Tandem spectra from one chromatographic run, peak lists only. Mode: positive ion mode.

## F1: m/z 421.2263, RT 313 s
<Mz>130.973 146.955 148.986 167.000 183.127 221.037 321.130 413.967 419.183 421.220</Mz>
<RelativeIntensity>100 36 44 26 13 12 36 18 29 49</RelativeIntensity>

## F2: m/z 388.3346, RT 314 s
<Mz>70.027 88.040 114.060 132.073 133.080 150.085 283.249 284.252 388.333</Mz>
<RelativeIntensity>7 5 8 91 7 5 100 23 16</RelativeIntensity>

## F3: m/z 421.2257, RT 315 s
<Mz>112.962 130.973 146.953 148.986 166.998 203.025 221.038 321.130 419.272 421.228</Mz>
<RelativeIntensity>21 89 55 58 16 22 54 58 19 100</RelativeIntensity>

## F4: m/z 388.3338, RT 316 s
<Mz>88.040 114.059 132.073 133.076 148.986 150.087 283.249 284.252 285.253 388.333</Mz>
<RelativeIntensity>4 12 89 6 5 5 100 28 4 16</RelativeIntensity>

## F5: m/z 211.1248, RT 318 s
<Mz>70.026 86.061 98.026 114.059 138.100 154.048 155.128 169.052 183.127 211.125</Mz>
<RelativeIntensity>46 31 59 30 75 80 12 10 40 100</RelativeIntensity>

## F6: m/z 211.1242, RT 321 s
<Mz>70.027 86.061 98.026 114.060 138.099 153.038 154.047 155.128 183.127 211.124</Mz>
<RelativeIntensity>38 22 74 39 77 17 100 16 24 91</RelativeIntensity>

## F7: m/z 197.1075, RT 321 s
<Mz>70.027 72.042 98.026 100.042 124.082 141.112 153.039 154.047 169.110 197.107</Mz>
<RelativeIntensity>46 29 40 20 55 10 35 100 47 47</RelativeIntensity>

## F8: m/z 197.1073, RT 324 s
<Mz>70.026 72.042 98.026 100.043 124.082 141.111 153.039 154.047 169.109 197.107</Mz>
<RelativeIntensity>54 20 76 18 47 16 11 100 20 42</RelativeIntensity>

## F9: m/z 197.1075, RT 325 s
<Mz>70.027 72.044 98.026 100.043 124.083 141.111 153.040 154.048 169.109 197.106</Mz>
<RelativeIntensity>34 12 42 10 35 12 18 100 28 34</RelativeIntensity>

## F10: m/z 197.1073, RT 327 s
<Mz>70.027 72.043 98.026 100.042 124.083 141.111 153.041 154.047 169.109 197.106</Mz>
<RelativeIntensity>77 24 68 15 37 10 14 100 31 42</RelativeIntensity>

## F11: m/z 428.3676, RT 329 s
<Mz>309.266 310.270 428.370</Mz>
<RelativeIntensity>100 26 9</RelativeIntensity>

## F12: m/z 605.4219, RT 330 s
<Mz>169.110 211.127 261.108 311.285 312.292 326.161 605.425</Mz>
<RelativeIntensity>4 5 4 11 6 4 100</RelativeIntensity>

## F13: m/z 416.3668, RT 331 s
<Mz>283.249 297.265 298.269 416.364</Mz>
<RelativeIntensity>14 100 29 5</RelativeIntensity>

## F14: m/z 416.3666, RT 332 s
<Mz>283.249 284.254 297.266 298.269 416.365</Mz>
<RelativeIntensity>71 15 100 25 8</RelativeIntensity>

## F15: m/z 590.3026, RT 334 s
<Mz>244.072 311.282 312.286 510.344</Mz>
<RelativeIntensity>5 100 22 6</RelativeIntensity>

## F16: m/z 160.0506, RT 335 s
<Mz>106.033 115.024 116.026 117.025 120.026 130.036 131.042 132.052 143.044 160.051</Mz>
<RelativeIntensity>6 35 6 22 8 100 15 19 29 43</RelativeIntensity>

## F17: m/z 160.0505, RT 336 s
<Mz>103.022 115.023 117.027 130.036 131.042 132.052 142.039 143.046 158.036 160.050</Mz>
<RelativeIntensity>6 21 7 100 8 23 5 28 5 17</RelativeIntensity>

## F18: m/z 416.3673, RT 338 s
<Mz>88.040 114.060 132.073 133.076 150.086 283.249 311.282 312.286 416.367</Mz>
<RelativeIntensity>5 11 79 8 7 7 100 29 20</RelativeIntensity>

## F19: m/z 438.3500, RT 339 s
<Mz>114.060 132.073 133.076 395.158 438.349</Mz>
<RelativeIntensity>3 75 8 7 100</RelativeIntensity>

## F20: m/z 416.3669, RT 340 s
<Mz>88.041 114.061 132.073 133.077 150.086 311.282 312.286 416.365</Mz>
<RelativeIntensity>5 9 78 7 7 100 28 20</RelativeIntensity>

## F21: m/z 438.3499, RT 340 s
<Mz>132.073 133.078 211.126 309.276 395.155 438.349</Mz>
<RelativeIntensity>65 9 4 4 4 100</RelativeIntensity>

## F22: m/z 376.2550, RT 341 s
<Mz>86.024 117.039 119.055 120.059 131.057 145.074 146.078 159.092 160.095 376.255</Mz>
<RelativeIntensity>13 27 56 8 15 100 14 53 8 8</RelativeIntensity>

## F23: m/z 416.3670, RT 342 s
<Mz>114.060 132.073 133.076 150.085 311.282 312.286 416.367</Mz>
<RelativeIntensity>10 78 6 8 100 28 18</RelativeIntensity>

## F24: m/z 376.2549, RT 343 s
<Mz>86.025 117.039 119.055 120.059 131.057 145.074 146.078 159.091 160.094 185.109</Mz>
<RelativeIntensity>18 19 63 10 12 100 14 48 8 7</RelativeIntensity>

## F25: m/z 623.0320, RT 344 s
<Mz>331.943 393.964 413.970 415.965 455.982 475.988 477.984 540.003 558.014 623.032</Mz>
<RelativeIntensity>11 24 15 16 20 25 42 100 33 89</RelativeIntensity>

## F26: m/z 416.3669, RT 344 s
<Mz>114.060 132.073 133.076 150.085 311.283 312.285 416.367</Mz>
<RelativeIntensity>8 73 4 7 100 27 17</RelativeIntensity>

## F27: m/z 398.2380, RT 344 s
<Mz>283.247 297.265 311.278 396.224 398.239</Mz>
<RelativeIntensity>4 2 3 3 100</RelativeIntensity>

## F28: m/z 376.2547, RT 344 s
<Mz>86.024 117.039 119.055 120.056 131.057 145.075 146.077 159.091 160.094 376.250</Mz>
<RelativeIntensity>14 23 63 8 13 100 14 53 6 7</RelativeIntensity>

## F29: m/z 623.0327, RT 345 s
<Mz>331.944 393.964 413.969 415.965 455.983 475.989 477.986 540.003 558.015 623.031</Mz>
<RelativeIntensity>13 23 14 14 19 22 35 100 32 91</RelativeIntensity>

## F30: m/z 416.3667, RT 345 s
<Mz>88.041 114.061 132.073 133.075 150.087 311.282 312.286 416.366</Mz>
<RelativeIntensity>6 12 87 9 9 100 29 23</RelativeIntensity>

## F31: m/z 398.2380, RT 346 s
<Mz>283.252 297.268 309.184 340.349 398.236</Mz>
<RelativeIntensity>5 6 3 7 100</RelativeIntensity>

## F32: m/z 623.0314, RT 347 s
<Mz>331.941 393.963 413.970 415.965 455.982 475.989 477.984 540.004 558.015 623.032</Mz>
<RelativeIntensity>11 21 15 17 19 23 38 100 32 89</RelativeIntensity>

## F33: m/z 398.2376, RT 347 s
<Mz>110.038 119.055 181.057 283.249 297.264 398.238</Mz>
<RelativeIntensity>7 11 6 15 15 100</RelativeIntensity>

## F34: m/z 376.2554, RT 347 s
<Mz>86.025 117.041 119.055 120.055 133.070 145.074 146.078 159.091 204.153 376.255</Mz>
<RelativeIntensity>16 17 77 21 12 100 22 36 19 13</RelativeIntensity>

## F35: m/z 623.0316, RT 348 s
<Mz>331.942 393.963 413.969 415.965 455.981 475.989 477.985 540.003 558.015 623.031</Mz>
<RelativeIntensity>13 22 15 11 20 22 35 100 29 88</RelativeIntensity>

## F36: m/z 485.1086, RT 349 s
<Mz>485.110</Mz>
<RelativeIntensity>100</RelativeIntensity>

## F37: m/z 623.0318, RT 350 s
<Mz>331.943 393.963 413.969 415.965 455.982 475.989 477.984 540.004 558.015 623.031</Mz>
<RelativeIntensity>14 26 14 16 22 24 41 100 34 79</RelativeIntensity>

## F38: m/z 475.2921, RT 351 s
<Mz>229.137 251.031 252.033 307.097 308.098 363.163 364.166</Mz>
<RelativeIntensity>11 100 20 78 27 73 19</RelativeIntensity>

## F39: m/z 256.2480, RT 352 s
<Mz>88.041 102.058 116.079 148.989 167.092 195.089 256.248</Mz>
<RelativeIntensity>7 11 4 4 4 5 100</RelativeIntensity>

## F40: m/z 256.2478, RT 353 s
<Mz>88.041 102.058 130.092 256.247</Mz>
<RelativeIntensity>8 13 5 100</RelativeIntensity>

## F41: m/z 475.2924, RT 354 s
<Mz>147.092 229.134 251.031 252.036 269.045 307.097 308.098 363.166 364.166 419.220</Mz>
<RelativeIntensity>4 10 100 10 6 93 21 60 13 5</RelativeIntensity>

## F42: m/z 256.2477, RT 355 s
<Mz>88.040 102.057 116.074 130.094 173.068 195.091 197.110 256.247</Mz>
<RelativeIntensity>12 6 5 5 5 9 5 100</RelativeIntensity>

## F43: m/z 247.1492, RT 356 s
<Mz>70.027 107.029 120.050 124.057 125.057 148.060 153.040 154.048 165.087 181.076</Mz>
<RelativeIntensity>7 8 31 100 6 18 8 24 7 12</RelativeIntensity>

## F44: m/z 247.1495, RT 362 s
<Mz>70.028 98.025 103.024 107.028 120.051 124.057 125.059 148.060 154.047 165.089</Mz>
<RelativeIntensity>9 14 5 7 26 100 6 27 17 5</RelativeIntensity>

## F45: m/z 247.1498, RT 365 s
<Mz>98.028 107.031 120.050 124.057 148.060 154.048 165.090 172.088</Mz>
<RelativeIntensity>14 6 36 100 33 20 6 7</RelativeIntensity>

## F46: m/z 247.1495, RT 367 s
<Mz>103.022 107.028 120.051 124.057 125.060 148.060 153.042 154.047 165.091 172.084</Mz>
<RelativeIntensity>9 9 25 100 8 32 10 30 6 8</RelativeIntensity>

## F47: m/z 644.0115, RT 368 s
<Mz>255.217 283.248 284.253 311.282 640.399 640.586 641.410 641.596 642.412 644.007</Mz>
<RelativeIntensity>31 100 24 18 8 20 55 7 24 10</RelativeIntensity>

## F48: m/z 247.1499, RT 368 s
<Mz>98.026 107.027 120.050 124.057 125.063 148.060 153.036 154.048 172.091 181.075</Mz>
<RelativeIntensity>14 15 28 100 10 27 5 44 7 9</RelativeIntensity>

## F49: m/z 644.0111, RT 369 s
<Mz>255.217 283.248 284.253 311.282 341.285 640.591 641.409 641.594 642.409 644.009</Mz>
<RelativeIntensity>36 100 39 35 7 9 82 8 54 13</RelativeIntensity>

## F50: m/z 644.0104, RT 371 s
<Mz>255.216 283.249 284.251 311.282 312.293 640.593 641.408 642.337 642.413 644.007</Mz>
<RelativeIntensity>28 68 20 13 7 8 100 7 62 11</RelativeIntensity>

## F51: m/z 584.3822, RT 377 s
<Mz>177.090 255.218 437.177 558.021 581.323 584.382</Mz>
<RelativeIntensity>5 4 5 7 7 100</RelativeIntensity>

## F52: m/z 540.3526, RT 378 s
<Mz>133.056 215.121 223.050 256.245 282.264 284.283 311.281 355.061 537.483 540.353</Mz>
<RelativeIntensity>3 3 3 4 4 4 4 5 3 100</RelativeIntensity>

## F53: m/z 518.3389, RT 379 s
<Mz>133.058 144.048 177.088 333.192 515.384 516.327 516.396 518.339</Mz>
<RelativeIntensity>4 2 3 2 12 2 7 100</RelativeIntensity>

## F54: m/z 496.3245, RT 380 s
<Mz>226.934 496.326</Mz>
<RelativeIntensity>3 100</RelativeIntensity>

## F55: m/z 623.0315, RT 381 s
<Mz>331.943 393.962 413.971 415.966 455.982 475.989 477.985 540.004 558.015 623.032</Mz>
<RelativeIntensity>14 26 16 13 21 25 40 100 30 82</RelativeIntensity>

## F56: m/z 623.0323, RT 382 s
<Mz>331.943 393.962 413.970 415.966 455.983 475.989 477.985 540.004 558.015 623.032</Mz>
<RelativeIntensity>15 28 16 17 21 24 43 100 32 80</RelativeIntensity>

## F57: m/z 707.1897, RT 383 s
<Mz>95.053 137.105 311.278 355.055 537.487 538.489 563.503 564.512 705.513 707.189</Mz>
<RelativeIntensity>6 4 5 4 29 10 9 3 50 100</RelativeIntensity>

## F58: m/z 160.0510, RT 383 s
<Mz>103.022 115.025 117.027 130.036 131.038 132.052 143.045 158.038 160.051</Mz>
<RelativeIntensity>5 22 16 100 9 14 20 5 36</RelativeIntensity>

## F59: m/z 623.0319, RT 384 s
<Mz>331.942 393.963 413.970 415.965 455.982 475.989 477.985 540.004 558.016 623.031</Mz>
<RelativeIntensity>14 28 17 15 21 24 41 100 35 83</RelativeIntensity>

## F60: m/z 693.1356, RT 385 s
<Mz>194.982 309.265 311.282 312.285 523.468 549.486 675.126 676.126 677.128 693.137</Mz>
<RelativeIntensity>14 15 94 18 26 33 47 24 25 100</RelativeIntensity>

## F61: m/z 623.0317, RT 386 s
<Mz>331.943 393.963 413.970 415.965 455.982 475.989 477.985 540.004 558.016 623.032</Mz>
<RelativeIntensity>13 25 18 14 21 25 42 100 34 81</RelativeIntensity>

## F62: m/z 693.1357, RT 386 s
<Mz>309.264 311.282 312.285 523.467 549.485 550.488 675.126 676.130 677.127 693.134</Mz>
<RelativeIntensity>17 99 13 33 40 17 52 25 24 100</RelativeIntensity>

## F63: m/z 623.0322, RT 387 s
<Mz>331.943 393.963 413.970 415.966 455.983 475.990 477.985 540.004 558.016 623.032</Mz>
<RelativeIntensity>13 23 13 14 21 22 38 100 35 80</RelativeIntensity>

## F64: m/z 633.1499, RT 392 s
<Mz>225.030 283.030 284.995 299.051 301.053 355.060 356.057 357.058 373.086 633.150</Mz>
<RelativeIntensity>3 3 3 4 3 3 4 7 3 100</RelativeIntensity>

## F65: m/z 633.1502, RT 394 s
<Mz>223.044 225.024 286.995 299.048 300.050 301.045 355.061 356.062 357.060 633.150</Mz>
<RelativeIntensity>6 4 4 5 4 4 5 5 11 100</RelativeIntensity>

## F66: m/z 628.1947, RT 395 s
<Mz>223.044 225.026 281.038 284.995 299.048 300.048 355.060 356.059 357.058 359.020</Mz>
<RelativeIntensity>54 34 17 42 57 17 100 35 18 29</RelativeIntensity>

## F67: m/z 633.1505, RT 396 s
<Mz>223.045 284.996 286.993 299.048 301.047 355.059 356.061 357.058 361.021 633.150</Mz>
<RelativeIntensity>6 8 5 6 7 7 8 13 5 100</RelativeIntensity>

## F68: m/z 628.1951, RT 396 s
<Mz>223.045 225.025 281.037 284.996 285.996 299.048 355.060 356.062 357.058 359.019</Mz>
<RelativeIntensity>50 30 19 43 18 52 100 43 28 25</RelativeIntensity>

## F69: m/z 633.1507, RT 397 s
<Mz>223.046 225.026 284.995 286.992 299.049 301.048 355.058 356.061 357.058 633.150</Mz>
<RelativeIntensity>14 10 8 11 6 9 8 8 19 100</RelativeIntensity>

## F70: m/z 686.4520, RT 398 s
<Mz>194.981 230.095 243.115 297.270 311.283 312.288 356.213 495.440 549.485 686.450</Mz>
<RelativeIntensity>15 11 8 5 6 6 5 6 19 100</RelativeIntensity>

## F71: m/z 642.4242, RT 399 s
<Mz>133.058 144.048 166.064 177.089 255.214 283.249 284.256 311.283 640.589 642.424</Mz>
<RelativeIntensity>3 2 2 2 2 5 2 2 3 100</RelativeIntensity>

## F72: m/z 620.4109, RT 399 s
<Mz>393.962 413.968 415.966 455.981 475.989 477.985 540.003 541.005 558.014 620.410</Mz>
<RelativeIntensity>7 5 7 7 10 21 66 7 18 100</RelativeIntensity>

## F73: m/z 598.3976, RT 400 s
<Mz>89.024 133.057 144.050 166.068 177.089 188.081 333.174 595.285 596.590 598.396</Mz>
<RelativeIntensity>1 2 1 1 2 1 1 1 2 100</RelativeIntensity>

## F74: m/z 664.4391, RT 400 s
<Mz>229.136 283.249 284.253 311.282 312.284 495.438 523.469 524.473 551.327 664.438</Mz>
<RelativeIntensity>4 51 7 55 6 8 32 17 5 100</RelativeIntensity>

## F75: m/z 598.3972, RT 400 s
<Mz>89.024 117.058 133.058 144.049 166.065 177.091 188.081 377.203 596.597 598.397</Mz>
<RelativeIntensity>2 1 2 2 1 2 1 1 1 100</RelativeIntensity>

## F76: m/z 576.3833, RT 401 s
<Mz>89.025 133.058 144.048 166.065 177.087 188.081 210.095 221.124 377.209 576.383</Mz>
<RelativeIntensity>1 2 2 1 1 1 1 1 1 100</RelativeIntensity>

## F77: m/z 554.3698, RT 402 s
<Mz>89.025 109.069 133.057 144.049 177.089 229.136 326.196 551.502 552.503 554.369</Mz>
<RelativeIntensity>2 2 2 2 2 1 2 8 4 100</RelativeIntensity>

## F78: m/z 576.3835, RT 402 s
<Mz>89.026 133.057 144.051 166.064 177.088 183.127 221.121 377.204 569.316 576.383</Mz>
<RelativeIntensity>1 3 2 1 1 1 1 1 1 100</RelativeIntensity>

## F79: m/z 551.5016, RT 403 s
<Mz>85.066 89.025 95.051 109.069 133.057 144.049 177.091 229.135 326.196 551.501</Mz>
<RelativeIntensity>20 28 36 19 34 31 17 33 21 100</RelativeIntensity>

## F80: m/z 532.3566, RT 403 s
<Mz>89.025 133.057 144.049 155.055 166.067 177.088 229.136 495.291 530.340 532.355</Mz>
<RelativeIntensity>1 2 1 1 1 1 3 1 1 100</RelativeIntensity>

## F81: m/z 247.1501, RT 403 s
<Mz>98.026 107.028 120.051 124.057 148.061 154.049</Mz>
<RelativeIntensity>6 8 15 100 20 9</RelativeIntensity>

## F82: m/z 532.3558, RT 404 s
<Mz>89.025 133.057 177.087 221.119 229.137 377.205 417.245 495.297 525.287 532.355</Mz>
<RelativeIntensity>3 3 2 1 3 1 1 2 2 100</RelativeIntensity>

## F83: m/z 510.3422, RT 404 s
<Mz>89.025 133.058 144.049 177.090 190.098 245.094 256.249 283.248 284.251 510.342</Mz>
<RelativeIntensity>2 1 2 2 1 1 5 2 1 100</RelativeIntensity>

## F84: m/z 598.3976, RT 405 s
<Mz>89.025 133.057 144.050 188.081 221.119 299.247 311.287 312.318 596.603 598.396</Mz>
<RelativeIntensity>2 2 2 1 1 1 1 1 1 100</RelativeIntensity>

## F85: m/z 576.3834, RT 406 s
<Mz>89.025 133.057 135.088 144.049 166.064 177.089 377.205 569.316 574.144 576.383</Mz>
<RelativeIntensity>2 1 1 2 1 2 1 1 1 100</RelativeIntensity>

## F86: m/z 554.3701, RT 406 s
<Mz>95.052 109.069 133.057 144.049 245.097 326.197 360.181 551.501 552.504 554.369</Mz>
<RelativeIntensity>3 2 2 2 2 3 2 13 7 100</RelativeIntensity>

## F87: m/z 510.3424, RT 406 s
<Mz>89.025 133.056 171.039 223.072 245.094 256.248 283.250 419.226 481.253 510.342</Mz>
<RelativeIntensity>2 3 2 2 4 8 11 2 2 100</RelativeIntensity>

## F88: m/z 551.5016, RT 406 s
<Mz>81.034 95.052 109.069 123.087 133.056 200.116 229.137 326.195 549.487 551.501</Mz>
<RelativeIntensity>14 30 21 19 16 15 19 15 33 100</RelativeIntensity>

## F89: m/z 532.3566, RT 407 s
<Mz>89.023 133.057 144.050 155.056 177.088 229.136 361.182 417.251 495.301 532.354</Mz>
<RelativeIntensity>2 2 2 1 3 4 2 1 4 100</RelativeIntensity>

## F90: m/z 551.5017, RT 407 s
<Mz>85.066 89.024 95.051 109.069 123.088 229.139 285.002 326.197 549.489 551.499</Mz>
<RelativeIntensity>11 12 20 17 18 37 11 20 17 100</RelativeIntensity>

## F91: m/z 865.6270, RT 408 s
<Mz>177.085 268.874 551.508 565.515 566.528 593.555 776.362 819.390 820.376 865.627</Mz>
<RelativeIntensity>1 1 1 3 2 1 1 1 1 100</RelativeIntensity>

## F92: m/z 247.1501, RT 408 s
<Mz>70.027 103.021 107.028 120.050 124.057 125.061 148.060 154.048 165.087</Mz>
<RelativeIntensity>5 4 7 19 100 5 34 9 7</RelativeIntensity>

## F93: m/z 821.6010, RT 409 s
<Mz>523.469 551.500 767.488 818.555 821.600</Mz>
<RelativeIntensity>3 1 1 1 100</RelativeIntensity>

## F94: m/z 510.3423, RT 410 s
<Mz>83.049 171.039 213.048 245.093 256.248 257.253 283.248 284.251 342.168 510.341</Mz>
<RelativeIntensity>6 6 5 6 34 7 24 6 5 100</RelativeIntensity>

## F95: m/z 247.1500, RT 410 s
<Mz>107.030 120.050 124.057 148.060 154.049 165.092 189.091</Mz>
<RelativeIntensity>7 20 100 25 11 6 4</RelativeIntensity>

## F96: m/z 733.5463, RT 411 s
<Mz>194.981 195.984 537.491 538.485 559.460 565.514 644.011 731.484 733.546</Mz>
<RelativeIntensity>32 2 7 3 2 2 2 8 100</RelativeIntensity>

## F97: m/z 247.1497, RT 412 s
<Mz>83.023 98.026 107.028 120.050 124.057 125.060 148.061 154.049 165.089</Mz>
<RelativeIntensity>5 7 9 9 100 7 28 12 9</RelativeIntensity>

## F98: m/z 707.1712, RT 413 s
<Mz>223.046 299.050 301.046 355.060 356.060 357.058 360.019 361.017 537.487 707.170</Mz>
<RelativeIntensity>8 6 7 7 9 13 6 7 6 100</RelativeIntensity>

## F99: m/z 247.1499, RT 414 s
<Mz>83.024 107.028 120.051 124.057 148.060 149.063 154.050 165.090</Mz>
<RelativeIntensity>6 9 13 100 25 4 7 15</RelativeIntensity>

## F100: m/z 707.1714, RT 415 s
<Mz>223.045 299.050 301.046 355.060 356.061 357.058 359.019 361.018 537.482 707.170</Mz>
<RelativeIntensity>9 7 7 13 9 15 7 7 8 100</RelativeIntensity>

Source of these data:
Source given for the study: Skin microbe isolates
Mass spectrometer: impact HD
Study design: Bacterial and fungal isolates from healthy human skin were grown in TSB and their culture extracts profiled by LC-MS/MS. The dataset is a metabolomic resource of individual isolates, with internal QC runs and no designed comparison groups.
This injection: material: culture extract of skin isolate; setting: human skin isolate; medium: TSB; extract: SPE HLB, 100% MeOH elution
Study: Human Skin Microbiome Isolates
Tags: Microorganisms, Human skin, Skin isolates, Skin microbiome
